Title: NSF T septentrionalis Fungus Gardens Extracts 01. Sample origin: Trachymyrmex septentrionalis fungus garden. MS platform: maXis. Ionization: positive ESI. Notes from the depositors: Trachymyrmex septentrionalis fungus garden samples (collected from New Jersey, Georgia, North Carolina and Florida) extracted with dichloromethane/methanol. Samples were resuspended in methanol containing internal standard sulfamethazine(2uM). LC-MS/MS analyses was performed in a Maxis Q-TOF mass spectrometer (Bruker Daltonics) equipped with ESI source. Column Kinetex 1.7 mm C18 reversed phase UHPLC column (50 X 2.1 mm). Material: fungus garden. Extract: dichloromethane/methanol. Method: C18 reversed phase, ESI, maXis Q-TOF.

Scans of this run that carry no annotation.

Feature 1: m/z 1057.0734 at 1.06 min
297.1934 (171), 612.7991 (140), 667.6231 (180), 740.6469 (122), 862.5973 (118), 910.7468 (118), 921.9985 (451), 922.0327 (461), 923.0425 (171), 936.6857 (124), 943.9894 (999), 945.0002 (251), 945.0660 (116), 995.9086 (148)

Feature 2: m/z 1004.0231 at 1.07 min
570.0671 (117), 585.6281 (130), 612.9174 (125), 667.8063 (134), 684.8594 (250), 693.0632 (121), 726.7205 (116), 734.7596 (147), 789.3470 (129), 793.7438 (127), 835.3413 (123), 922.0304 (145), 943.9967 (999), 945.0061 (216)

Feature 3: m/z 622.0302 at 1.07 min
390.9618 (75), 418.8940 (89), 446.0955 (88), 447.8004 (110), 464.9100 (106), 478.0015 (85), 487.2231 (72), 495.9992 (63), 498.0217 (98), 540.0137 (275), 541.9682 (88), 558.0345 (200), 567.9551 (82), 622.0297 (999)

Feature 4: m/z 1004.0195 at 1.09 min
365.4390 (122), 480.7398 (113), 578.9070 (98), 615.7946 (101), 664.8940 (101), 700.6967 (104), 710.7656 (119), 734.0168 (128), 741.1744 (135), 835.7225 (134), 850.6605 (123), 922.0023 (327), 943.9870 (999), 945.0005 (142)

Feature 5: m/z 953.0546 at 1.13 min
315.1521 (75), 328.1842 (103), 370.4583 (150), 498.5042 (112), 528.6970 (101), 565.9824 (82), 672.3375 (72), 676.8238 (104), 680.3392 (98), 688.0733 (84), 922.0044 (999), 922.9984 (180), 923.0521 (150), 924.0329 (72)

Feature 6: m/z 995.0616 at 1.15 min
283.0739 (39), 398.9099 (38), 531.0087 (46), 572.8885 (42), 594.8870 (34), 669.4676 (36), 686.9139 (40), 713.4554 (59), 720.0136 (43), 922.0135 (999), 923.0005 (102), 923.0457 (116), 924.0090 (61), 924.0649 (33)

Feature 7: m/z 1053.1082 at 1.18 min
357.2164 (167), 406.5009 (103), 524.9742 (107), 565.0071 (222), 713.7516 (123), 794.4175 (127), 795.7782 (130), 880.0278 (141), 881.9678 (121), 883.9770 (138), 922.0109 (999), 923.0104 (141), 934.0001 (105), 946.0076 (114)

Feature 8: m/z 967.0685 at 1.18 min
388.9170 (164), 523.8885 (162), 542.7219 (114), 543.8926 (274), 554.8446 (112), 556.9407 (112), 626.5475 (136), 664.7711 (171), 673.0913 (164), 724.9137 (142), 760.6232 (112), 815.8537 (122), 922.0136 (999), 923.0024 (185)

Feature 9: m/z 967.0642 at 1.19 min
254.1021 (92), 470.9298 (120), 528.9489 (100), 588.8571 (114), 634.7842 (89), 683.8832 (115), 736.7101 (91), 748.9506 (100), 776.9072 (95), 789.8097 (103), 850.8517 (111), 922.0137 (999), 923.0162 (153), 950.9839 (122)

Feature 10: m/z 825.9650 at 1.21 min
402.7637 (88), 500.9591 (103), 532.8134 (82), 538.8926 (86), 594.9553 (156), 617.9747 (88), 620.6475 (140), 671.8165 (97), 674.3382 (77), 693.9982 (114), 712.8629 (114), 818.9156 (79), 822.0114 (161), 825.9646 (999)

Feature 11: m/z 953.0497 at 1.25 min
400.3957 (142), 424.4720 (88), 484.7972 (131), 538.0269 (98), 552.9250 (113), 595.8463 (90), 610.6551 (91), 616.7478 (95), 687.0829 (108), 695.7317 (101), 730.5626 (92), 817.3032 (113), 922.0069 (999), 923.0123 (302)

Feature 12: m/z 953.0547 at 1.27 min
424.4717 (115), 525.9412 (90), 558.2332 (126), 593.5068 (123), 662.8134 (107), 704.6012 (79), 752.0036 (78), 774.0632 (82), 814.3014 (82), 920.9242 (108), 922.0098 (999), 923.0233 (216), 924.0050 (101), 933.4911 (96)

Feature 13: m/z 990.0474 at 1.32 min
393.1994 (81), 492.0370 (92), 498.5071 (101), 629.8890 (83), 647.0115 (80), 732.4695 (86), 789.8000 (129), 797.8098 (101), 798.6774 (107), 814.6517 (105), 843.2019 (86), 878.2488 (113), 922.0148 (999), 924.0418 (101)

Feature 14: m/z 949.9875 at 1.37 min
512.9551 (125), 536.8317 (145), 598.7634 (111), 610.7503 (87), 636.9126 (127), 703.8944 (92), 739.9911 (158), 746.1067 (99), 797.7839 (89), 820.8829 (89), 858.0570 (104), 901.9921 (89), 922.0151 (999), 923.0125 (169)

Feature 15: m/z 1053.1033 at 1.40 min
604.7613 (68), 617.7250 (72), 681.9193 (93), 707.9094 (91), 726.7471 (67), 809.4792 (79), 922.0175 (999), 922.7068 (70), 922.8884 (67), 923.0014 (201), 924.0281 (134), 927.9574 (95), 959.9478 (88), 1049.9751 (71)

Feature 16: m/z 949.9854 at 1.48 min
278.2437 (100), 327.2393 (148), 456.6897 (106), 480.4815 (265), 565.9870 (144), 582.9483 (137), 690.6837 (174), 718.0746 (139), 789.9877 (183), 797.2033 (133), 830.4779 (150), 922.0104 (999), 923.0250 (252), 948.0106 (122)

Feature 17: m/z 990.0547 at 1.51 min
507.5068 (213), 580.9178 (158), 627.7871 (122), 654.0803 (96), 657.6602 (149), 669.8871 (171), 675.8257 (95), 706.7009 (133), 752.8672 (113), 790.9943 (106), 840.8977 (93), 897.3777 (113), 922.0184 (999), 987.2346 (140)

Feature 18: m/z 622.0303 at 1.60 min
269.9820 (58), 284.8811 (65), 377.0248 (72), 394.9129 (47), 412.9789 (55), 413.9998 (113), 414.2515 (68), 471.9670 (53), 477.7274 (47), 478.0005 (53), 540.0063 (59), 541.0141 (82), 585.2239 (63), 622.0350 (999)

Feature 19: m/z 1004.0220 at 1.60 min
181.0795 (190), 507.8353 (83), 531.6703 (70), 697.8513 (84), 744.9084 (137), 757.5605 (74), 805.0652 (102), 810.6094 (69), 894.1273 (69), 921.9891 (242), 922.0969 (117), 943.9928 (999), 944.9898 (310), 946.0135 (83)

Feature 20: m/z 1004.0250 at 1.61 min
282.9830 (43), 358.8524 (70), 450.0303 (69), 590.0607 (44), 640.6622 (46), 643.0394 (65), 670.0375 (53), 726.6863 (59), 770.8969 (54), 784.3532 (47), 922.0107 (184), 943.9901 (999), 944.9672 (95), 945.0344 (99)

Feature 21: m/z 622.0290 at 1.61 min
305.2209 (112), 352.0283 (100), 366.8855 (128), 385.2421 (150), 393.9002 (108), 407.1029 (147), 420.9093 (102), 445.8193 (102), 460.9600 (118), 477.9958 (126), 528.0474 (116), 540.0077 (103), 618.0157 (90), 622.0335 (999)

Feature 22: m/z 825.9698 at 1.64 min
247.0904 (161), 267.1181 (153), 377.0803 (102), 384.9908 (80), 482.1745 (82), 558.6981 (152), 567.0173 (80), 641.6393 (97), 658.9991 (115), 664.0139 (74), 664.5817 (126), 822.0157 (249), 823.0261 (94), 825.9643 (999)

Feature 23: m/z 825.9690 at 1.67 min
267.1904 (88), 482.9037 (88), 501.5466 (119), 535.7909 (143), 541.1337 (156), 550.8890 (102), 567.9614 (107), 580.8958 (168), 590.6371 (82), 601.1026 (96), 693.9319 (92), 699.8989 (123), 822.0961 (113), 825.9639 (999)

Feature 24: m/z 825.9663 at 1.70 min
383.1178 (104), 427.0316 (134), 438.8191 (104), 461.0083 (91), 470.4031 (184), 517.9879 (85), 541.8495 (151), 593.2206 (106), 617.9707 (85), 695.9966 (102), 752.9867 (110), 815.9011 (85), 823.0686 (183), 825.9651 (999)

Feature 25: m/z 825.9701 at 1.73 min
203.0241 (62), 248.9472 (100), 384.7347 (87), 432.8781 (93), 505.6540 (72), 509.8957 (112), 516.8796 (62), 531.8206 (82), 535.5350 (138), 536.8479 (72), 571.7522 (67), 723.8257 (69), 822.0318 (137), 825.9722 (999)

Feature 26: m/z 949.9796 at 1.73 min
199.0933 (132), 561.0078 (103), 567.9080 (121), 613.7540 (109), 703.1915 (140), 732.1259 (118), 796.8466 (118), 851.7031 (114), 894.0954 (109), 922.0069 (999), 941.4579 (104), 944.9978 (304), 945.9980 (186), 946.9881 (121)

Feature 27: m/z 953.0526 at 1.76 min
388.9048 (97), 435.9749 (108), 450.8827 (90), 520.9703 (99), 596.8224 (97), 615.0417 (106), 671.8914 (116), 711.8935 (121), 726.9360 (92), 767.7169 (95), 922.0036 (999), 923.0131 (253), 924.1046 (147), 924.3048 (101)

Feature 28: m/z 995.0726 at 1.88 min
241.1124 (46), 459.8692 (39), 528.9498 (50), 654.7827 (52), 762.7080 (41), 764.4756 (58), 765.0750 (38), 808.0303 (62), 822.9542 (52), 887.8713 (44), 922.0041 (999), 923.0352 (166), 924.0313 (121), 936.8550 (39)

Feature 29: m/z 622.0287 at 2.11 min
260.0617 (99), 260.8487 (69), 286.9724 (66), 369.0020 (66), 393.9650 (161), 415.0928 (93), 426.8641 (77), 445.0293 (70), 471.1852 (74), 477.9941 (90), 540.0018 (366), 549.7113 (62), 558.0005 (74), 622.0278 (999)

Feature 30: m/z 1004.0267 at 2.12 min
321.1466 (111), 399.0141 (89), 428.8430 (87), 570.8834 (96), 630.8472 (89), 645.8188 (118), 702.1942 (123), 714.7185 (100), 781.1423 (82), 854.7830 (107), 922.0110 (161), 932.0864 (87), 943.9908 (999), 944.9724 (201)

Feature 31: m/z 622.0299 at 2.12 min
226.0719 (57), 334.9497 (51), 377.9890 (58), 396.9637 (50), 398.9385 (51), 400.9016 (48), 425.0641 (61), 431.9437 (106), 460.0718 (51), 518.7661 (85), 540.0104 (219), 558.0172 (113), 559.0200 (51), 622.0282 (999)

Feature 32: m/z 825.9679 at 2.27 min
283.9832 (171), 350.9686 (142), 419.8659 (103), 463.9676 (169), 467.0291 (142), 471.0539 (138), 486.0509 (123), 492.8176 (111), 531.0654 (138), 570.8148 (130), 642.4323 (175), 666.0691 (146), 823.0256 (125), 825.9595 (999)

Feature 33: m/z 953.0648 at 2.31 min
496.8824 (100), 612.8768 (107), 621.9624 (73), 635.0654 (89), 636.9632 (97), 646.7253 (145), 685.4839 (126), 751.6312 (81), 753.5599 (54), 788.9594 (66), 818.8984 (62), 855.0664 (104), 922.0099 (999), 923.0251 (325)

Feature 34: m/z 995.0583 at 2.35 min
293.2148 (54), 447.0159 (67), 542.0221 (55), 565.0208 (57), 585.0540 (88), 685.0478 (47), 730.9829 (47), 786.8203 (67), 793.7593 (69), 883.0738 (49), 922.0047 (999), 922.1759 (53), 923.0092 (292), 924.0127 (108)

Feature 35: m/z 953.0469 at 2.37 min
433.4790 (201), 451.4850 (166), 460.4745 (188), 489.4876 (226), 498.4996 (166), 507.0013 (178), 598.3725 (154), 614.3895 (137), 646.8288 (122), 717.1454 (154), 804.1953 (156), 902.0030 (168), 922.0080 (999), 923.0145 (282)

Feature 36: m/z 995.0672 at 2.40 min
301.0637 (96), 456.5331 (140), 567.7709 (76), 669.9081 (74), 719.9509 (98), 731.6985 (80), 734.6246 (71), 744.6587 (101), 780.7922 (110), 782.7170 (98), 821.9357 (108), 922.0106 (999), 923.0143 (366), 924.0043 (104)

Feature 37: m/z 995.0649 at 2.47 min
302.0811 (95), 538.9109 (61), 653.8322 (111), 670.8949 (72), 679.0215 (58), 696.0836 (49), 766.0516 (49), 797.8287 (67), 808.0484 (53), 814.0997 (66), 922.0070 (999), 922.1585 (92), 923.0181 (189), 924.0189 (151)

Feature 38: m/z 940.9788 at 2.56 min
241.1071 (481), 301.0836 (599), 347.0273 (962), 381.9921 (459), 444.4769 (474), 451.4765 (637), 480.4907 (984), 606.7321 (429), 653.9797 (621), 715.7574 (533), 728.6953 (999), 740.7772 (392), 901.9980 (518), 910.1599 (414)

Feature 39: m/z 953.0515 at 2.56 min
337.0139 (183), 384.1104 (100), 391.0764 (138), 497.4756 (183), 541.2150 (105), 552.8666 (124), 570.9952 (111), 649.5197 (102), 670.4103 (141), 727.9962 (115), 791.7416 (144), 800.7494 (151), 922.0085 (999), 922.1412 (108)

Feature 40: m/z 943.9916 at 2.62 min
323.0519 (113), 365.1344 (90), 368.9679 (94), 395.4858 (125), 524.9986 (77), 553.2074 (75), 600.8643 (69), 638.7604 (124), 704.0383 (70), 722.8479 (73), 769.9026 (90), 784.9484 (88), 868.0396 (127), 943.9888 (999)

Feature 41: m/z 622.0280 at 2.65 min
217.0776 (62), 275.1111 (86), 323.0503 (76), 337.9627 (98), 349.9804 (60), 410.8185 (74), 411.9950 (89), 475.1257 (87), 505.9653 (112), 535.1558 (70), 540.0037 (157), 558.0524 (69), 602.2498 (79), 622.0255 (999)

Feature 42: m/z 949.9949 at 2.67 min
312.7569 (170), 327.2300 (152), 596.4827 (177), 626.1577 (176), 650.9036 (165), 788.2520 (166), 793.3746 (157), 889.2897 (134), 922.0067 (999), 922.9952 (276), 940.9803 (251), 941.1368 (190), 941.4858 (163), 947.0003 (146)

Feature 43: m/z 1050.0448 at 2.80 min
481.8841 (73), 587.8947 (68), 592.9077 (83), 610.9276 (118), 612.7930 (78), 872.0027 (76), 881.9271 (98), 921.9985 (999), 923.0319 (162), 930.8691 (81), 977.9641 (116), 980.9933 (87), 1005.9971 (80), 1048.0044 (73)

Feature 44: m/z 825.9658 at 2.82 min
256.9348 (110), 270.1672 (104), 382.9226 (116), 406.8993 (103), 440.3206 (107), 458.9447 (102), 568.4312 (137), 654.9985 (99), 693.9893 (107), 748.1833 (115), 797.2342 (123), 821.9992 (127), 822.0449 (99), 825.9640 (999)

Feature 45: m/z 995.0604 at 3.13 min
187.0645 (82), 303.0847 (106), 423.3967 (102), 561.8161 (88), 602.8816 (82), 665.1323 (109), 693.8449 (86), 708.9387 (95), 746.7107 (89), 798.6862 (90), 847.8886 (95), 913.2109 (100), 922.0034 (999), 923.0111 (553)

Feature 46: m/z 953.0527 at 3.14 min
280.0594 (148), 308.9888 (104), 488.8326 (114), 577.2259 (131), 600.8956 (111), 603.9875 (119), 679.0205 (119), 681.0665 (130), 686.6631 (105), 834.1657 (138), 901.9985 (131), 907.9895 (118), 922.0150 (999), 923.0078 (132)

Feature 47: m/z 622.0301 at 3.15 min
242.7909 (79), 248.8257 (91), 305.0082 (80), 310.9279 (101), 351.9632 (103), 414.0634 (103), 428.8199 (89), 436.9719 (114), 438.9255 (88), 477.9932 (140), 497.1820 (135), 540.0022 (291), 558.0081 (121), 622.0328 (999)

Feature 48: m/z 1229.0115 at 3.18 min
427.2283 (167), 433.1391 (106), 870.7679 (126), 884.0280 (172), 900.1333 (114), 943.9943 (96), 960.8424 (106), 969.6630 (111), 1006.8304 (101), 1023.5832 (129), 1050.6375 (98), 1056.9227 (110), 1225.2260 (150), 1228.9994 (999)

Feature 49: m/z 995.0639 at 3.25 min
382.9825 (139), 471.9958 (164), 486.0443 (139), 514.1392 (202), 579.9694 (176), 597.0116 (147), 616.9664 (174), 632.8554 (151), 694.8076 (220), 750.2921 (153), 814.4767 (147), 922.0026 (999), 923.0173 (598), 927.4277 (165)

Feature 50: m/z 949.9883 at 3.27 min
408.4484 (144), 634.4262 (119), 703.3213 (163), 717.7813 (179), 718.8851 (111), 765.9803 (127), 783.2750 (142), 785.1928 (112), 877.4255 (112), 905.1405 (164), 922.0048 (999), 922.9943 (206), 944.9694 (148), 946.0353 (148)

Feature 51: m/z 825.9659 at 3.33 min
288.0400 (175), 366.9971 (207), 510.3939 (145), 512.9734 (197), 622.1373 (223), 624.9324 (187), 625.8890 (187), 642.0138 (157), 655.3378 (191), 674.0533 (155), 678.6373 (157), 761.1443 (143), 822.0127 (271), 825.9633 (999)

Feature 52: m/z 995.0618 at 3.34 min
221.1077 (100), 289.1292 (76), 374.9266 (58), 578.1714 (63), 601.9484 (65), 662.9264 (59), 678.7300 (60), 701.8881 (62), 758.1818 (82), 789.0440 (81), 824.8702 (64), 900.3010 (65), 922.0026 (999), 923.0219 (107)

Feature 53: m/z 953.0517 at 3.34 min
320.1391 (136), 593.0783 (140), 597.0311 (140), 607.6980 (142), 644.5506 (190), 709.9747 (202), 743.3055 (257), 744.3761 (164), 761.9623 (148), 857.0837 (131), 910.6462 (170), 922.0164 (999), 923.0286 (332), 940.9977 (166)

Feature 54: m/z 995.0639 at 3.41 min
276.9675 (58), 327.1805 (63), 380.2064 (64), 568.0938 (110), 594.7321 (57), 676.6279 (67), 678.6674 (75), 682.8268 (107), 795.3431 (91), 921.9130 (53), 922.0123 (999), 923.0240 (180), 923.8254 (57), 981.7332 (58)

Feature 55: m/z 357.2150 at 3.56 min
196.1349 (114), 202.1129 (396), 216.1213 (999), 227.1446 (95), 241.2309 (142), 247.0853 (107), 250.1730 (163), 257.9152 (113), 272.9464 (132), 287.0164 (88), 324.2191 (95), 329.0889 (127), 341.2462 (168), 351.2293 (95)

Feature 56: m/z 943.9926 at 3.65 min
212.0572 (131), 293.2254 (122), 424.4749 (125), 545.1397 (113), 596.5496 (113), 617.2024 (113), 624.0187 (135), 764.0404 (148), 769.1238 (115), 806.9273 (120), 821.0424 (158), 894.0637 (135), 921.1732 (140), 943.9940 (999)

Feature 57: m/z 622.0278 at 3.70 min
275.0347 (85), 329.9601 (106), 332.1078 (95), 361.8233 (118), 427.0722 (92), 435.9438 (105), 437.0861 (80), 445.1967 (75), 493.2308 (95), 526.0609 (105), 540.0054 (222), 541.0119 (130), 542.0035 (81), 622.0250 (999)

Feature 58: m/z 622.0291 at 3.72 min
261.0309 (100), 346.0592 (92), 348.1206 (120), 352.1421 (124), 391.9671 (82), 413.1660 (103), 420.1293 (103), 477.9856 (133), 486.9603 (95), 515.4999 (81), 521.0660 (90), 540.0063 (224), 558.0190 (122), 622.0281 (999)

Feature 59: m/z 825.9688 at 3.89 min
451.1577 (108), 457.8590 (117), 467.0392 (153), 509.1406 (150), 514.8900 (170), 568.0720 (113), 650.6940 (113), 651.3070 (139), 653.2115 (141), 667.8007 (127), 677.5643 (122), 688.9035 (109), 718.2843 (114), 825.9731 (999)

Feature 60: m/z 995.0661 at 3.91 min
207.0695 (111), 363.9479 (79), 384.1931 (69), 454.2019 (73), 507.7978 (70), 649.0829 (99), 718.9092 (80), 722.9327 (93), 768.6522 (74), 777.3444 (76), 782.7634 (73), 882.2183 (70), 922.0101 (999), 923.0151 (490)

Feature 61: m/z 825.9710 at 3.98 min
221.0444 (164), 284.9614 (147), 478.9361 (135), 520.7279 (172), 531.2337 (137), 544.8743 (145), 595.8837 (150), 603.9925 (147), 621.6902 (154), 632.8028 (145), 744.6899 (137), 755.8511 (170), 822.0156 (218), 825.9680 (999)

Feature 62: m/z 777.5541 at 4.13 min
249.0729 (194), 324.9963 (302), 343.0147 (229), 379.0343 (536), 487.0469 (318), 508.2264 (202), 519.1232 (257), 593.2219 (208), 615.0779 (999), 616.0817 (217), 617.1250 (264), 619.8313 (234), 693.9825 (819), 745.7375 (197)

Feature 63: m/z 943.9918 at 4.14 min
237.1504 (65), 313.9716 (79), 367.9945 (110), 607.9092 (64), 674.4471 (64), 718.2793 (62), 731.0433 (62), 776.7385 (87), 780.5814 (64), 786.5402 (68), 811.1809 (72), 841.1332 (87), 852.7228 (68), 943.9963 (999)

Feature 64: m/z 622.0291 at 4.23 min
239.0903 (106), 247.9352 (93), 296.7892 (102), 334.7148 (99), 335.2000 (85), 359.2506 (111), 370.9708 (84), 378.2298 (93), 444.2030 (108), 455.9954 (101), 539.9995 (133), 540.0626 (86), 562.2327 (104), 622.0281 (999)

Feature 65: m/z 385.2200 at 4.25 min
175.0326 (114), 192.8629 (137), 203.0664 (145), 226.0059 (229), 239.9740 (118), 243.0645 (149), 259.1193 (130), 267.1347 (152), 270.1425 (156), 276.9790 (218), 291.1064 (159), 313.2018 (102), 329.1928 (171), 385.2164 (999)

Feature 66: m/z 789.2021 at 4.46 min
253.1429 (210), 291.0866 (568), 299.0983 (220), 309.0967 (647), 339.2916 (206), 413.2198 (220), 481.1200 (999), 482.1178 (249), 559.8443 (225), 593.3166 (193), 602.0233 (211), 630.0089 (196), 703.2111 (254), 773.4660 (206)

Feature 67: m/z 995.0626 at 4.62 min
195.1416 (75), 365.2119 (73), 558.3279 (84), 641.1076 (110), 657.3105 (93), 662.9973 (83), 683.5323 (75), 700.6325 (80), 700.9689 (74), 842.1947 (118), 886.0610 (78), 922.0099 (999), 923.0036 (246), 924.0159 (100)

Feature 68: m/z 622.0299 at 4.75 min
236.1239 (92), 271.9876 (84), 346.9418 (104), 365.4361 (88), 387.2122 (87), 455.9931 (121), 464.9665 (96), 475.9820 (85), 507.3052 (85), 515.2921 (123), 521.0781 (93), 558.0164 (140), 579.1614 (116), 622.0276 (999)

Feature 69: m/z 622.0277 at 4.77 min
173.0829 (138), 289.9754 (123), 331.0180 (129), 392.0143 (129), 402.8850 (125), 448.0101 (156), 460.2179 (118), 499.0443 (128), 539.2665 (144), 540.0051 (168), 540.0358 (148), 558.0250 (129), 604.2570 (118), 622.0313 (999)

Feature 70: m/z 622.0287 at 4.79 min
203.1445 (819), 359.0000 (683), 428.9480 (683), 434.1359 (623), 437.1952 (999), 447.8087 (640), 449.1202 (692), 455.9816 (845), 477.9886 (803), 500.2063 (658), 500.9994 (879), 540.0079 (632), 546.1772 (632), 568.8433 (717)

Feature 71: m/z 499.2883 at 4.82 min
179.9431 (130), 208.0607 (130), 211.1504 (129), 247.9288 (129), 250.9247 (133), 251.1319 (134), 339.2597 (130), 344.2095 (152), 390.2817 (120), 395.4738 (135), 411.3004 (122), 453.9463 (154), 464.2735 (142), 499.2842 (999)

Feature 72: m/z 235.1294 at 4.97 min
178.1257 (999), 178.9845 (33), 201.0788 (101), 216.0558 (83)

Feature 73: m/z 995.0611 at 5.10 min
369.4480 (152), 489.2922 (173), 495.9504 (160), 496.2951 (141), 505.0992 (169), 527.3345 (141), 569.6734 (243), 581.3681 (143), 599.2620 (145), 724.1589 (223), 905.2553 (182), 922.0157 (999), 923.0159 (214), 924.0349 (143)

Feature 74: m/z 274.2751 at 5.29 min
184.0698 (76), 195.1460 (94), 204.9282 (49), 213.0202 (86), 220.1201 (95), 230.2564 (101), 254.9508 (105), 256.2618 (198), 257.0892 (85), 257.2682 (150), 274.2750 (999)

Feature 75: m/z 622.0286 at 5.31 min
266.0884 (89), 327.0494 (94), 337.0939 (98), 359.0670 (83), 387.2182 (101), 415.9841 (123), 477.9866 (99), 501.2089 (99), 520.8643 (83), 540.0034 (378), 540.9798 (83), 558.0296 (80), 588.1122 (94), 622.0319 (999)

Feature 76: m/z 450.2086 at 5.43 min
178.1254 (192), 179.1442 (99), 188.1475 (209), 216.9752 (116), 260.9966 (128), 270.1476 (271), 280.9862 (120), 299.9972 (143), 330.1632 (234), 390.1851 (999), 391.1918 (213), 405.8212 (117), 448.3052 (105), 450.2101 (576)

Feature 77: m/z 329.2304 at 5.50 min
185.1354 (136), 237.1049 (98), 238.8664 (73), 265.1820 (69), 285.0734 (116), 288.1204 (107), 293.9883 (105), 312.1902 (83), 329.2315 (999)

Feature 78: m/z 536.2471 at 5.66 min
214.1582 (174), 251.0114 (98), 262.0622 (157), 292.8787 (111), 296.1603 (172), 319.2364 (98), 339.9559 (112), 356.1873 (131), 391.2160 (188), 454.9639 (108), 476.2269 (999), 477.2222 (160), 534.3254 (122), 536.2495 (584)

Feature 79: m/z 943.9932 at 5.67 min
281.1203 (120), 299.8987 (105), 333.9002 (133), 480.1306 (101), 659.0159 (105), 668.9183 (125), 722.4753 (126), 779.9788 (92), 788.9401 (92), 812.0759 (118), 852.1362 (91), 916.0105 (120), 924.0787 (94), 943.9857 (999)

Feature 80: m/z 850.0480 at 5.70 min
191.0442 (43), 287.9307 (42), 326.0464 (41), 338.2014 (43), 355.0797 (145), 357.0809 (48), 447.8688 (45), 561.1347 (138), 562.1310 (48), 575.5082 (50), 654.0335 (51), 807.9999 (999), 808.9996 (139), 847.1979 (55)

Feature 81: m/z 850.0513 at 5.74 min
200.0127 (49), 237.1665 (51), 295.0560 (46), 355.0818 (98), 359.1854 (48), 409.1791 (129), 469.2757 (54), 508.1124 (46), 551.1042 (61), 561.1314 (70), 717.6353 (47), 800.1604 (53), 808.0034 (999), 809.0071 (215)

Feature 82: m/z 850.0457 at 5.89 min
247.0993 (37), 299.2549 (40), 361.0140 (38), 437.1926 (671), 438.2035 (129), 518.0831 (36), 543.9847 (35), 565.6262 (39), 576.0550 (42), 699.1231 (39), 757.3160 (46), 807.9985 (999), 809.0015 (193), 810.0113 (69)

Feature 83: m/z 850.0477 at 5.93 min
228.0956 (36), 268.1615 (32), 437.1980 (310), 438.2129 (62), 439.1895 (32), 465.8288 (41), 514.1221 (35), 633.0395 (31), 643.9572 (29), 748.8664 (31), 790.9668 (30), 807.9996 (999), 808.0999 (30), 808.9960 (194)

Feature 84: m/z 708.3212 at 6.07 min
183.1172 (124), 266.1908 (260), 287.0542 (110), 326.2068 (380), 337.1044 (373), 359.0163 (144), 363.2186 (135), 395.2363 (128), 409.0479 (122), 528.2826 (128), 536.9488 (106), 648.3000 (668), 649.3076 (222), 708.3253 (999)

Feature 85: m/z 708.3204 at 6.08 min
255.0530 (166), 266.1857 (248), 267.2018 (323), 381.1292 (297), 389.0445 (170), 395.0056 (223), 396.1288 (250), 470.3680 (170), 528.2585 (389), 588.2838 (248), 590.2838 (176), 607.0074 (166), 648.3029 (569), 708.3255 (999)

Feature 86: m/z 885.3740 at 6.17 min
228.8172 (132), 287.0475 (129), 338.1093 (132), 463.0809 (134), 509.0098 (198), 546.1870 (168), 595.2630 (147), 673.9069 (162), 682.5728 (124), 688.9058 (130), 748.3390 (163), 782.1870 (147), 825.3633 (402), 885.3767 (999)

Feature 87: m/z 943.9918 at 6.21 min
287.0583 (142), 370.2023 (139), 401.0118 (135), 466.1305 (138), 493.1585 (135), 508.9638 (126), 545.9507 (139), 558.3047 (148), 577.7028 (127), 587.2203 (144), 630.5853 (123), 642.4895 (135), 646.6414 (141), 943.9979 (999)

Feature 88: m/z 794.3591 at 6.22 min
209.1175 (92), 352.2428 (111), 407.2129 (74), 518.2390 (75), 559.2557 (63), 581.3914 (77), 610.9101 (73), 614.2879 (189), 673.3245 (71), 674.3071 (110), 734.3419 (597), 735.3295 (151), 736.3368 (68), 794.3650 (999)

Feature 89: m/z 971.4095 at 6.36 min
198.9753 (178), 225.0878 (128), 231.1853 (130), 271.1537 (146), 499.3744 (198), 564.9131 (171), 565.3428 (136), 578.6181 (130), 834.9219 (134), 851.3430 (161), 911.3864 (235), 922.0113 (232), 952.0383 (159), 971.4019 (999)

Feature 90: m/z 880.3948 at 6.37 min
302.2167 (58), 323.1920 (74), 323.2126 (60), 410.0807 (70), 512.1470 (73), 531.5618 (62), 556.2625 (57), 565.3132 (57), 676.7542 (57), 740.1651 (67), 820.3784 (298), 821.3718 (83), 844.5194 (65), 880.3934 (999)

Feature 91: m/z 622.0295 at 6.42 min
257.1825 (74), 376.3187 (100), 385.0401 (76), 443.2134 (107), 459.1268 (81), 461.8191 (110), 478.0221 (108), 498.9816 (80), 505.2580 (74), 540.0278 (81), 564.2561 (106), 574.9702 (80), 583.2120 (99), 622.0277 (999)
